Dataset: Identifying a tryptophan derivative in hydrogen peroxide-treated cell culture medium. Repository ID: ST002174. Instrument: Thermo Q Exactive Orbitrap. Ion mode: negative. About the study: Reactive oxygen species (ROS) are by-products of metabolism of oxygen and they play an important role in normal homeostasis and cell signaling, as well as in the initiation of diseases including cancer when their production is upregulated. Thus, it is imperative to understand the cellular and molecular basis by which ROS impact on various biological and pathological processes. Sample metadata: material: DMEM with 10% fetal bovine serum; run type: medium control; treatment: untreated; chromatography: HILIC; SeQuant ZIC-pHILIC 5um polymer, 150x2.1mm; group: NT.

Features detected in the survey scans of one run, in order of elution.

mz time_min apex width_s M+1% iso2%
228.1000 6.91 2.3e4 30 - -
89.0824 6.91 2.3e4 22 - -
106.0205 6.93 9.6e4 8 - -
224.0938 6.93 4.7e4 20 - -
107.0156 6.93 3.1e4 14 - -
253.1206 6.93 3.0e4 18 - -
340.0339 6.93 2.3e4 19 - -
121.0284 6.95 5.8e4 16 - -
338.0009 6.95 3.5e4 21 - -
416.0146 6.95 2.3e4 21 - -
262.0548 6.95 2.2e4 24 - -
361.0689 6.97 7.8e4 23 - -
146.0450 6.97 4.5e4 28 - -
116.0342 6.97 3.8e4 25 - -
373.0033 6.97 2.7e4 23 - -
174.0858 6.97 2.3e4 41 - -
94.9625 6.99 8.1e4 42 - -
336.8987 6.99 7.2e4 49 - -
269.9792 6.99 6.8e4 18 - -
211.0082 6.99 5.5e4 19 - -
226.0730 6.99 3.3e4 39 - -
339.0410 6.99 2.6e4 19 - -
293.1758 6.99 2.3e4 36 - -
905.0643 6.99 2.3e4 20 - -
310.0288 6.99 2.2e4 25 - -
258.9210 7.01 5.7e4 186 - -
360.0718 7.01 3.7e4 26 - -
269.1157 7.01 3.3e4 38 - -
188.0446 7.05 2.1e5 18 19 -
172.0621 7.05 1.4e5 5 - -
71.0127 7.05 7.7e4 24 - -
290.9830 7.05 3.1e4 18 - -
348.9530 7.05 3.0e4 20 - -
298.9137 7.05 3.0e4 26 - -
271.9752 7.05 2.8e4 15 - -
221.0119 7.08 1.0e5 20 - -
192.9975 7.08 9.6e4 20 - -
140.9646 7.08 6.1e4 15 - -
133.0303 7.08 3.3e4 19 - -
83.0251 7.08 3.3e4 18 - -
187.0884 7.08 2.5e4 14 - -
115.0197 7.10 9.0e4 20 - -
194.9052 7.10 4.0e4 30 - -
180.9574 7.10 3.0e4 9 - -
262.9897 7.10 2.8e4 15 - -
114.0233 7.10 2.3e4 22 - -
232.9244 7.12 1.9e5 24 - -
87.0077 7.12 1.6e5 23 - -
287.9898 7.12 1.1e5 18 - -
188.9386 7.12 7.5e4 16 - -
162.9592 7.12 7.5e4 22 - -
121.0284 7.12 5.9e4 16 - -
289.9857 7.12 5.6e4 18 - -
96.9837 7.12 5.4e4 241 - -
134.9595 7.12 3.4e4 17 - -
192.0010 7.12 2.7e4 17 - -
365.9672 7.12 2.1e4 15 - -
227.1286 7.12 2.1e4 16 - -
194.9392 7.14 1.2e5 28 - -
174.9540 7.14 1.1e5 17 - -
134.9721 7.14 8.5e4 25 - -
366.9637 7.14 7.2e4 19 - -
310.9021 7.14 5.6e4 22 26 -
156.9541 7.14 4.5e4 19 - -
292.8917 7.14 3.7e4 17 - -
155.9460 7.14 3.5e4 22 - -
233.9240 7.14 3.2e4 27 - -
228.9315 7.14 3.2e4 18 - -
250.0366 7.14 2.7e4 39 - -
189.0569 7.14 2.6e4 9 - -
286.9120 7.14 2.5e4 23 - -
234.9212 7.14 2.2e4 22 - -
358.8808 7.14 2.2e4 18 - -
173.9567 7.16 1.4e5 25 18 -
94.9966 7.16 7.3e4 28 - -
139.0060 7.16 3.0e4 93 - -
234.9321 7.16 2.7e4 19 - -
201.1126 7.19 2.7e4 26 - -
278.1160 7.21 2.4e4 55 - -
219.0771 7.23 1.4e5 19 - -
186.1127 7.23 3.0e4 15 - -
184.9672 7.23 2.2e4 36 - -
304.0527 7.25 1.9e5 13 - -
153.0659 7.25 2.2e4 22 - -
208.9341 7.27 8.9e4 39 - -
283.1640 7.27 6.8e4 12 - -
132.8668 7.27 4.7e4 28 - -
210.9311 7.27 3.5e4 30 - -
268.9460 7.27 3.4e4 17 - -
311.0700 7.27 2.9e4 13 - -
174.0413 7.27 2.3e4 24 - -
197.0826 7.30 3.0e4 19 - -
276.0442 7.30 2.8e4 17 - -
254.0621 7.30 2.2e4 8 - -
246.0995 7.30 2.1e4 22 - -
218.0796 7.32 1.5e5 19 - -
170.0790 7.32 6.2e4 16 - -
143.0353 7.32 3.9e4 15 - -
152.0013 7.32 3.4e4 16 - -
190.0808 7.32 2.9e4 15 - -
